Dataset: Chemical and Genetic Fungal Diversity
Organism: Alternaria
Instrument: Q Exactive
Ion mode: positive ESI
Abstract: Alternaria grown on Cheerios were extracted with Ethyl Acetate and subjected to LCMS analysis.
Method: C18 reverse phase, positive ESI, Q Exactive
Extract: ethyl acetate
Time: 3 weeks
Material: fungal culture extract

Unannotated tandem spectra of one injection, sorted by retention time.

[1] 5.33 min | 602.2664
strong (>30%): 419.1759 405.1602
medium (5-30%): 406.1638
weak (<5%): 420.1795

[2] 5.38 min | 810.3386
strong (>30%): 613.2328 391.0713 307.0139
medium (5-30%): 614.2360 473.1863 449.1319 448.1293 432.0977 419.1761 417.1313 416.1284 398.1173 393.0707 392.0712 363.0764 335.0088 294.0916 276.0807

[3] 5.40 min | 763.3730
strong (>30%): 763.3669 419.1744 417.1355 401.1646 297.1374 279.1269
medium (5-30%): 448.1293 442.1903 435.1459 420.1777 418.1394 392.0668 309.0786 302.1426 280.1303 277.0877 261.1156 229.0672

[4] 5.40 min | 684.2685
strong (>30%): 622.2331
medium (5-30%): 684.2668 666.2607 623.2367 607.2099 604.2220 593.1941 578.2439 577.2360 576.2291 563.2203 549.2126 535.1896 469.1552 425.1277 326.0559 314.1878 285.0294

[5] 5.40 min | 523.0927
strong (>30%): 523.0929 467.0299
medium (5-30%): 468.0328 411.0144 362.0084
weak (<5%): 466.0224 439.0355 428.0190 425.0183 424.0117 402.0393 397.0247 363.0151 346.0130 345.0055

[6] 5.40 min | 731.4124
strong (>30%): 385.1985 369.2037
medium (5-30%): 386.2020 370.2073 245.1514 229.1565 163.0367
weak (<5%): 419.1762

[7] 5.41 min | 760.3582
strong (>30%): 448.1294 392.0668 184.0736
medium (5-30%): 545.2443 449.1324 413.2207 397.2554 393.0699 385.1988 368.0789 336.0042 185.0772
weak (<5%): 698.2004 348.1381 345.0165 294.0914 86.0965

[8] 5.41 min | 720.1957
strong (>30%): 523.0928 467.0299
medium (5-30%): 524.0957 468.0326 448.1293 392.0663 111.0441 85.0273 83.0481
weak (<5%): 466.0226 362.0081 253.1952

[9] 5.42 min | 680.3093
strong (>30%): 680.3098 609.2614 465.1320 412.1569
medium (5-30%): 637.2939 610.2637 483.2069 466.1351 448.1290 447.1206 442.2025 440.1901 438.1444 421.1423 364.0716 336.0761 288.0530 270.0424

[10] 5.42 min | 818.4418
strong (>30%): 385.1988
medium (5-30%): 460.2008 457.2390 456.2356 448.1293 421.2191 420.2152 392.0663 386.2019 245.1513 192.0270 163.0367
weak (<5%): 774.3887 446.1849 428.1734

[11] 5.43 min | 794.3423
strong (>30%): 597.2385 579.2278 448.1292 392.0674 391.0713 307.0139
medium (5-30%): 598.2421 580.2310 449.1320 432.0977 409.0820 393.0697 363.0758 345.0169 336.0048 335.0087
weak (<5%): 419.1748 308.0167

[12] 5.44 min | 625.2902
strong (>30%): 428.1855
medium (5-30%): 452.1725 429.1889 424.1422 297.1029 288.0668 270.0419 256.0753 245.0473 227.0366 214.0289 177.9561 90.9479 72.9372 71.9294 69.0700 55.9347
weak (<5%): 128.9633

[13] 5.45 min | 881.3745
strong (>30%): 622.2327 448.1290 392.0664
medium (5-30%): 684.2690 666.2598 640.2434 623.2356 607.2095 593.1940 578.2423 577.2351 549.2090 535.1890 449.1321 393.0693 336.0039 326.0557 314.1878

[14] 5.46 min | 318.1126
strong (>30%): 272.0807
medium (5-30%): 318.1131 295.0965 290.0912 277.0861 273.0841 254.0696
weak (<5%): 313.1065 278.0513 236.0580

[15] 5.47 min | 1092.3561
strong (>30%): 448.1286 392.0662
medium (5-30%): 449.1316 393.0690 345.0164 336.0037
weak (<5%): 374.0557

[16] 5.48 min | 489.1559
strong (>30%): 448.1288 392.0663
medium (5-30%): 449.1319 393.0692 374.0558 345.0164 336.0039
weak (<5%): 350.0556 334.9958 278.9824

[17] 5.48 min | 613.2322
strong (>30%): 613.2324 473.1862 416.1281 398.1173 391.0713 335.0086 307.0139
medium (5-30%): 474.1900 432.0978 417.1313 409.0827 392.0767 363.0764 352.1128 308.0171 294.0917 276.0807 274.0651

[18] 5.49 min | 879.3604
strong (>30%): 638.2282 448.1292 392.0666
medium (5-30%): 682.2538 639.2328 620.2285 595.2098 537.2108 535.1895 511.1887 449.1322 393.0692 345.0172 336.0040
weak (<5%): 577.2391 551.2225 390.0711 326.0559

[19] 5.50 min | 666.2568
strong (>30%): 666.2594 604.2234 576.2283 533.2106 506.1870
medium (5-30%): 648.2498 605.2268 595.2465 565.2102 561.2061 551.2222 534.2130 491.1630 469.1540 451.1151 448.1332 425.1285 392.0661

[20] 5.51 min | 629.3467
strong (>30%): 283.1514 207.0990 177.0883
medium (5-30%): 301.1619 253.1408
weak (<5%): 315.1776 284.1542 269.1355 208.1024 178.0925

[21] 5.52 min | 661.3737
strong (>30%): 283.1515 207.0990 177.0884
medium (5-30%): 315.1775 301.1620 284.1541 269.1360 253.1408 208.1024
weak (<5%): 239.1253 178.0923 163.0727

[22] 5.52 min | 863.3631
strong (>30%): 666.2597 604.2231 533.2103 448.1291 392.0666
medium (5-30%): 667.2628 648.2490 605.2269 576.2277 561.2057 551.2211 534.2137 506.1866 491.1631 449.1321 393.0692 345.0179 336.0040

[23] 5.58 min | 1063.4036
strong (>30%): 419.1753
medium (5-30%): 448.1286 420.1782 392.0663
weak (<5%): 363.1125

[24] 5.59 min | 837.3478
strong (>30%): 448.1292 392.0667
medium (5-30%): 640.2435 449.1324 434.1135 420.1750 419.1757 393.0696 378.0509 336.0039 316.2845
weak (<5%): 596.2187 435.1163 421.1775 374.0561 345.0166

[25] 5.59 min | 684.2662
strong (>30%): 337.1597 336.1572
medium (5-30%): 666.2599 623.2369 622.2325 604.2239 576.2311 549.2188 469.1547 425.1281 394.0444 383.2195 369.1856 338.1621 325.1413 316.2845 229.1568 192.0268

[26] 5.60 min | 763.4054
strong (>30%): 566.3015 448.1292 446.1340 392.0667 312.0767 311.0688 286.0613 230.9827
medium (5-30%): 567.3044 506.2558 505.2488 449.1325 393.0695 390.0714 341.0795 310.0608 287.0433 212.9719

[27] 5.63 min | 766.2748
strong (>30%): 448.1290 392.0665
medium (5-30%): 569.1705 525.1807 449.1320 393.0694 336.0039
weak (<5%): 570.1738 374.0558 345.0163

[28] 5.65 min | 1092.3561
strong (>30%): 448.1285 392.0660
medium (5-30%): 449.1315 393.0688 345.0163 336.0036
weak (<5%): 374.0558 350.0554

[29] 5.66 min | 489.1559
strong (>30%): 448.1287 392.0662
medium (5-30%): 449.1318 393.0691 374.0558 345.0164 336.0038
weak (<5%): 350.0555 278.9823

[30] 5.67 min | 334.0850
strong (>30%): 334.0845 293.0583 288.0531 270.0425
medium (5-30%): 311.0690 294.0611 293.9935 292.9881 289.0554 252.0308 213.9797 158.9740
weak (<5%): 271.0452 265.9990 231.9905 189.0914 176.9845 161.0963

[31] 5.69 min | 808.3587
strong (>30%): 611.2532 448.1290 392.0665
medium (5-30%): 612.2567 527.1986 526.1890 512.1730 457.1912 449.1319 439.1806 406.0945 393.0691 373.1335 358.1099 336.0040 242.0753
weak (<5%): 593.2434 495.1703

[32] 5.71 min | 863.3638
strong (>30%): 448.1290 392.0664
medium (5-30%): 449.1321 393.0692 345.0166 336.0038
weak (<5%): 374.0561

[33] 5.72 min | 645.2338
strong (>30%): 448.1291 392.0665
medium (5-30%): 449.1321 393.0693 345.0163 336.0039
weak (<5%): 374.0560

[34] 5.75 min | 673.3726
strong (>30%): 283.1513 207.0989 177.0883
medium (5-30%): 301.1619 253.1409
weak (<5%): 359.2038 284.1541 208.1022 178.0923

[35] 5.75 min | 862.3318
strong (>30%): 448.1288 392.0663
medium (5-30%): 449.1319 393.0692 336.0039 311.0449 119.0856
weak (<5%): 531.1551 397.0816 374.0557 345.0167 337.0607

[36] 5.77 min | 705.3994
strong (>30%): 283.1515 207.0990 177.0884
medium (5-30%): 377.2143 301.1620 253.1408 208.1021
weak (<5%): 359.2039 329.1932 284.1541 269.1355 178.0926

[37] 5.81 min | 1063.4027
strong (>30%): 419.1754
medium (5-30%): 448.1288 420.1779 392.0664

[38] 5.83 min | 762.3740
strong (>30%): 565.2699 454.1524 448.1294 392.0668
medium (5-30%): 566.2723 547.2598 455.1555 449.1327 425.1484 424.1417 393.0698 336.0043 275.0580 184.0734
weak (<5%): 345.0169 298.0735 270.0428 257.0472

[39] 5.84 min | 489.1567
strong (>30%): 448.1288 392.0663
medium (5-30%): 449.1319 393.0691 374.0558 345.0165 336.0038
weak (<5%): 350.0555 334.9954 278.9824

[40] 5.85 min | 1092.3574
strong (>30%): 448.1289 392.0663
medium (5-30%): 449.1320 393.0689 345.0164 336.0038
weak (<5%): 374.0558

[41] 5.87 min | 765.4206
strong (>30%): 568.3167 448.1289 392.0664 312.0764 311.0687 286.0611 230.9825
medium (5-30%): 569.3195 508.2705 507.2639 449.1320 341.0793 336.0037 325.0592 324.0769 310.0604 287.0429 212.9718

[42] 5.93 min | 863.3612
strong (>30%): 448.1292 392.0666
medium (5-30%): 666.2599 622.2329 565.2114 535.1897 449.1322 393.0696 336.0039
weak (<5%): 604.2232 550.2147 374.0561 345.0168 318.3002

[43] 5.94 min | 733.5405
strong (>30%): 318.3003 60.0447
medium (5-30%): 319.3037 300.2898 283.1516 282.2793 207.0991 177.0884
weak (<5%): 301.2932 283.2830

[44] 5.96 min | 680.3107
strong (>30%): 680.3104 609.2617 465.1321 412.1573
medium (5-30%): 637.2933 610.2645 483.2072 466.1349 448.1286 447.1190 442.2043 440.1894 438.1443 421.1418 364.0716 336.0768 288.0533 270.0424

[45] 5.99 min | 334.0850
strong (>30%): 334.0847 293.0584 288.0532 270.0425
medium (5-30%): 311.0690 294.0612 289.0554 252.0311 158.9741 150.0632 149.0599 95.0856
weak (<5%): 271.0457 233.1899 137.0962 109.1013 105.0336 81.0700

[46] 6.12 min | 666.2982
strong (>30%): 666.2958 595.2469 451.1165
medium (5-30%): 648.2855 624.2806 623.2780 596.2501 483.2072 452.1193 434.1127 433.1026 428.1888 424.1292 412.1578 407.1268 398.1417 350.0560 322.0609

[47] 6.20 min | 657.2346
strong (>30%): 448.1292 392.0666
medium (5-30%): 657.2342 460.1294 449.1322 393.0695 336.0041
weak (<5%): 374.0562 345.0164

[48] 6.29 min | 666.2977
strong (>30%): 666.2961 595.2471 451.1165
medium (5-30%): 623.2784 596.2501 452.1194 449.1373 440.1891 434.1123 433.1027 428.1888 424.1291 412.1575 407.1262 398.1417 350.0562 322.0612 274.0378

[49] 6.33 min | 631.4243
strong (>30%): 335.1892
medium (5-30%): 376.2157 353.1998 336.1926 317.1787 281.1425 263.1317
weak (<5%): 377.2190 304.1584

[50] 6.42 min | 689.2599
strong (>30%): 492.1555 448.1292 392.0666
medium (5-30%): 493.1580 461.1360 460.1293 449.1319 436.0928 406.0814 405.0729 404.0664 393.0695 350.0193 348.0038 345.0161 336.0041 60.0447
weak (<5%): 431.0893

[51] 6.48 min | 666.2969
strong (>30%): 666.2961 595.2466 451.1163
medium (5-30%): 648.2856 623.2776 596.2495 452.1189 440.1887 434.1124 433.1024 424.1289 412.1571 407.1266 398.1416 377.0428 350.0558 322.0611 147.1169

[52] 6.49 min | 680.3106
strong (>30%): 680.3108 609.2616 465.1320 412.1570
medium (5-30%): 637.2932 610.2648 483.2062 466.1349 448.1276 447.1197 442.2045 440.1895 438.1445 421.1419 364.0715 336.0767 288.0529 270.0425

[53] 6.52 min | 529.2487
strong (>30%): 373.1700 332.1435 119.0857
medium (5-30%): 529.2474 333.1475 330.1277 303.1043 289.0889 55.9348
weak (<5%): 374.1729 328.1120 288.0531 284.1228 275.0734 270.0423 90.9477 89.0598 72.9372

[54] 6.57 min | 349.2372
strong (>30%): 349.2349 331.2267 313.2163 203.1796 141.0547 121.1013 109.1013 95.0856 81.0700
medium (5-30%): 295.2054 221.1170 191.1797 147.1169 135.1169 123.0441 119.0855 107.0856 69.0700

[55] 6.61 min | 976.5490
strong (>30%): 680.3109 609.2617 465.1322
medium (5-30%): 681.3147 662.3021 638.2955 637.2933 610.2646 483.2060 466.1357 442.2038 440.1901 438.1445 421.1431 412.1571 364.0714 207.0991 177.0884

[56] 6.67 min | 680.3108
strong (>30%): 680.3107 609.2614 465.1319 412.1570
medium (5-30%): 637.2930 610.2644 483.2067 466.1348 448.1282 447.1192 442.2042 440.1895 438.1445 421.1420 364.0714 336.0768 288.0531 270.0425

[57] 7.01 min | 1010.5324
strong (>30%): 813.4251 680.3104 609.2612 465.1317
medium (5-30%): 814.4285 681.3129 637.2928 623.2529 610.2643 552.2031 483.2066 442.2040 440.1895 438.1437 428.1518 421.1421 412.1570 364.0716

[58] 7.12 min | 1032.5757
strong (>30%): 680.3106 609.2614 465.1319
medium (5-30%): 681.3137 662.3029 638.2948 637.2928 610.2647 485.2213 483.2057 466.1339 442.2048 440.1896 438.1445 421.1425 412.1570 364.0710
weak (<5%): 448.1291

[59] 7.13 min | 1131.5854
strong (>30%): 1131.5825 913.4970 912.4941 841.4434 502.2249 484.2144 412.1572
medium (5-30%): 869.4750 842.4462 769.3859 697.3139 609.2625 525.2417 501.2177 485.2196 465.1319 440.1889 430.1674

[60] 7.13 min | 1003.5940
strong (>30%): 680.3105 609.2612 465.1318
medium (5-30%): 681.3134 662.3010 638.2961 637.2928 610.2645 483.2065 466.1348 448.1278 447.1187 442.2036 440.1890 438.1443 421.1417 412.1569 364.0716
